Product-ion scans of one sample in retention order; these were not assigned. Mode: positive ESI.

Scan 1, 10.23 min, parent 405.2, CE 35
276.1 | 999
147.1 | 262
130.0 | 85

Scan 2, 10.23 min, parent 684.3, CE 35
486.8 | 999
504.9 | 680
504.1 | 485
325.0 | 357
342.9 | 189
485.9 | 134
503.0 | 86
341.3 | 81
289.0 | 41
324.3 | 40

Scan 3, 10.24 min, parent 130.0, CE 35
84.0 | 999
101.9 | 63

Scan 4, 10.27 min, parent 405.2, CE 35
276.1 | 999
147.1 | 265
130.0 | 77

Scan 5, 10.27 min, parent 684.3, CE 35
504.7 | 999
486.3 | 714
487.0 | 500
324.9 | 340
342.8 | 143
666.1 | 59
503.8 | 59
503.1 | 53

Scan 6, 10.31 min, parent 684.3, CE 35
486.7 | 999
504.6 | 792
485.9 | 389
503.7 | 367
324.9 | 267
343.1 | 167
342.4 | 86
515.2 | 82
281.2 | 81
612.6 | 70
428.8 | 43
663.7 | 43

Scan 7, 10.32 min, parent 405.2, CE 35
276.1 | 999
147.1 | 257
130.1 | 64
387.2 | 44

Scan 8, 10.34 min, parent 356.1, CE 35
338.8 | 999
177.0 | 432
338.0 | 248

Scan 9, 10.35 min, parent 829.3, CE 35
811.2 | 999
700.0 | 881
464.6 | 762
486.6 | 510
648.3 | 463
557.4 | 361
325.1 | 338
289.3 | 95

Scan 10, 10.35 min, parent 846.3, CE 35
810.5 | 999
648.6 | 896
828.8 | 677
684.2 | 575
487.1 | 413
344.1 | 391
666.8 | 165
461.3 | 99
492.3 | 52

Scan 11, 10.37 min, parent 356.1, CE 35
338.8 | 999
177.1 | 466
338.1 | 331

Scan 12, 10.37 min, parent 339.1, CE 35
177.0 | 999
217.2 | 387
210.0 | 116
321.2 | 54
141.0 | 50

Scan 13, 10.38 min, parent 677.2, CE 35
339.0 | 999
514.6 | 370
338.3 | 327
508.0 | 314
500.9 | 217
451.5 | 180
547.0 | 168
659.2 | 149
562.6 | 141
586.7 | 121
633.2 | 118
344.4 | 115
506.1 | 108
217.2 | 107
596.7 | 103
469.3 | 95
613.9 | 92
303.2 | 84
623.4 | 81
375.3 | 81
578.5 | 80
353.1 | 80

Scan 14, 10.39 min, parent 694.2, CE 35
356.1 | 999
676.3 | 338
338.6 | 323
355.4 | 170
525.0 | 154
524.0 | 133
605.8 | 92
514.1 | 90
523.3 | 73
542.3 | 66
456.2 | 50
434.7 | 46
588.3 | 44
522.4 | 44
590.2 | 43

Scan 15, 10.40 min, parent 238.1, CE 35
220.1 | 999
202.1 | 235

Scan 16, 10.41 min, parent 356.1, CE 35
338.7 | 999
177.1 | 367
337.8 | 86

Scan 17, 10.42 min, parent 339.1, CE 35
177.1 | 999
217.1 | 247
210.1 | 97
321.1 | 87
141.1 | 42

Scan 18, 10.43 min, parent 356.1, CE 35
338.7 | 999
177.0 | 320
337.8 | 130

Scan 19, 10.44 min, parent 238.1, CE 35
220.0 | 999
202.1 | 228

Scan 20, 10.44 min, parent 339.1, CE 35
177.0 | 999
210.1 | 141
321.1 | 114
217.2 | 106
141.1 | 41

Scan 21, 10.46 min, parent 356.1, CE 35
338.8 | 999
177.0 | 416
338.2 | 304

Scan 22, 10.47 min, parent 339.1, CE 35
177.1 | 999
210.0 | 391
217.1 | 172
193.1 | 171
321.1 | 152
227.1 | 64
141.0 | 57
302.7 | 40

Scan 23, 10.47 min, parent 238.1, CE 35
220.1 | 999
202.1 | 216

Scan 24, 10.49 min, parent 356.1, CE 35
338.7 | 999
177.0 | 330
337.9 | 136

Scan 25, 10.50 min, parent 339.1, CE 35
177.0 | 999
210.1 | 685
193.0 | 261
321.0 | 190
217.1 | 168
121.0 | 74
303.1 | 56
227.1 | 55
276.2 | 45
322.1 | 43
295.1 | 43

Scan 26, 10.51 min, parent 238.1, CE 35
220.0 | 999
202.1 | 218
221.0 | 44

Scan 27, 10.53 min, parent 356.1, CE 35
338.7 | 999
177.0 | 325
337.6 | 86

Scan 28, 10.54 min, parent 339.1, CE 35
210.0 | 999
177.1 | 858
321.1 | 350
193.1 | 302
217.1 | 117
227.1 | 100
141.0 | 75
121.0 | 65
295.1 | 52
322.1 | 51

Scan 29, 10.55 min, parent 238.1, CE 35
220.0 | 999
202.1 | 230
221.1 | 45

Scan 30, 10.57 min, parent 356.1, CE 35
338.8 | 999
177.0 | 405
338.2 | 225
194.0 | 126
337.5 | 62

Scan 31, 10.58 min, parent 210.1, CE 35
193.0 | 999
174.9 | 71

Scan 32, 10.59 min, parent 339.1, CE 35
210.1 | 999
177.1 | 837
321.0 | 528
193.2 | 363
227.1 | 174
217.2 | 161
294.6 | 108
303.1 | 107
121.1 | 95
330.0 | 88
141.0 | 71
203.1 | 69
322.2 | 45
295.4 | 41

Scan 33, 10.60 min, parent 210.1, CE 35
192.9 | 999
175.0 | 78

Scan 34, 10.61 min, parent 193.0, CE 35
175.0 | 999
147.1 | 58

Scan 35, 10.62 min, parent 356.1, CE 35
338.7 | 999
177.0 | 396
194.1 | 155
337.7 | 138

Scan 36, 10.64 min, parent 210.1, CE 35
193.0 | 999
175.0 | 68

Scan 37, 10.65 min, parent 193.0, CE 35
175.0 | 999
147.1 | 48

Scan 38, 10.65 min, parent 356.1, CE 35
338.8 | 999
177.1 | 410
338.0 | 235
194.2 | 226

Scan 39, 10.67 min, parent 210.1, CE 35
192.9 | 999
175.0 | 65

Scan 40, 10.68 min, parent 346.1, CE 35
214.1 | 999
197.0 | 54

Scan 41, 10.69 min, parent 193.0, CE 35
174.9 | 999
147.1 | 56

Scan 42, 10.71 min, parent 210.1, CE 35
192.9 | 999
175.0 | 68

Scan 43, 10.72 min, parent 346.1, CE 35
214.1 | 999
197.1 | 54

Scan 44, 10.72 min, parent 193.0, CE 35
174.9 | 999
147.1 | 80

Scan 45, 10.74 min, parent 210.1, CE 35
192.9 | 999
175.1 | 65

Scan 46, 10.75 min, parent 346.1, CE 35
214.1 | 999
197.2 | 50

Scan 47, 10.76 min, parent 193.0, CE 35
174.9 | 999
147.1 | 67
177.1 | 53

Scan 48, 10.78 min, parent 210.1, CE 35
193.0 | 999
175.0 | 69

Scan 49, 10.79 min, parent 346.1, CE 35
214.1 | 999
197.1 | 55

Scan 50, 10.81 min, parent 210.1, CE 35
192.9 | 999
174.9 | 76

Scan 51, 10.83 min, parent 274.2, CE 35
114.1 | 999
256.0 | 68
238.1 | 57
147.1 | 46
100.1 | 44

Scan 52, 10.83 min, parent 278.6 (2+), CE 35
270.1 | 999
298.1 | 646
130.0 | 637
247.1 | 383
427.1 | 318
241.2 | 116
261.1 | 70
260.1 | 69
255.7 | 66
84.0 | 58
247.7 | 53
352.1 | 51
428.1 | 47
214.1 | 40

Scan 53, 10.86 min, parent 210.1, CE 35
193.0 | 999
192.4 | 136
175.0 | 68

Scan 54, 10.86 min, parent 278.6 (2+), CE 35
270.1 | 999
130.0 | 617
298.1 | 578
247.1 | 400
427.1 | 378
241.2 | 112
214.2 | 90
260.2 | 77
255.6 | 70
84.1 | 60
352.1 | 55
261.2 | 53
232.1 | 51
481.1 | 47

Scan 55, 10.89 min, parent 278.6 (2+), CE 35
270.1 | 999
130.1 | 656
298.1 | 607
247.1 | 424
427.1 | 406
270.7 | 138
241.1 | 88
260.1 | 78
214.1 | 75
84.1 | 68
261.1 | 62
255.6 | 51
493.0 | 49
232.1 | 47
352.2 | 45
201.2 | 44
481.2 | 43

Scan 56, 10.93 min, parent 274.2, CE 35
114.1 | 999
256.0 | 41

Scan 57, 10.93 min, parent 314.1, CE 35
296.6 | 999
135.0 | 850
278.8 | 170

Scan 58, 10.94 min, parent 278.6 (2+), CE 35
270.1 | 999
130.0 | 649
298.1 | 614
247.1 | 502
427.2 | 428
241.2 | 141
260.1 | 111
270.7 | 102
255.6 | 81
261.1 | 69
352.1 | 68
84.1 | 64
428.2 | 53
214.1 | 52
232.0 | 52
201.1 | 48
247.9 | 45
299.2 | 44
493.0 | 44

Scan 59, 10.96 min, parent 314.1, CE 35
296.6 | 999
135.1 | 836
279.0 | 139
117.1 | 65
278.2 | 57
295.2 | 41

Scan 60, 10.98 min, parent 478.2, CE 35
182.2 | 999
165.0 | 176

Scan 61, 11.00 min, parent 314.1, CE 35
296.6 | 999
135.0 | 965
278.9 | 167
295.7 | 93
117.1 | 74

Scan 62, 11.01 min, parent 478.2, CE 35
182.1 | 999
165.0 | 163

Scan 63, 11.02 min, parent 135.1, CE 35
117.1 | 999
71.0 | 401
107.1 | 396
89.0 | 204
93.1 | 99

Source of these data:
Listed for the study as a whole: Physcomitrium patens, blank sample
Mass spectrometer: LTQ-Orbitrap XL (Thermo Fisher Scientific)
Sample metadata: organism: Physcomitrium patens; tissue: gametophore; treatment: control
Study: Physcomitrella patens metabolite analysis using stable isotopes
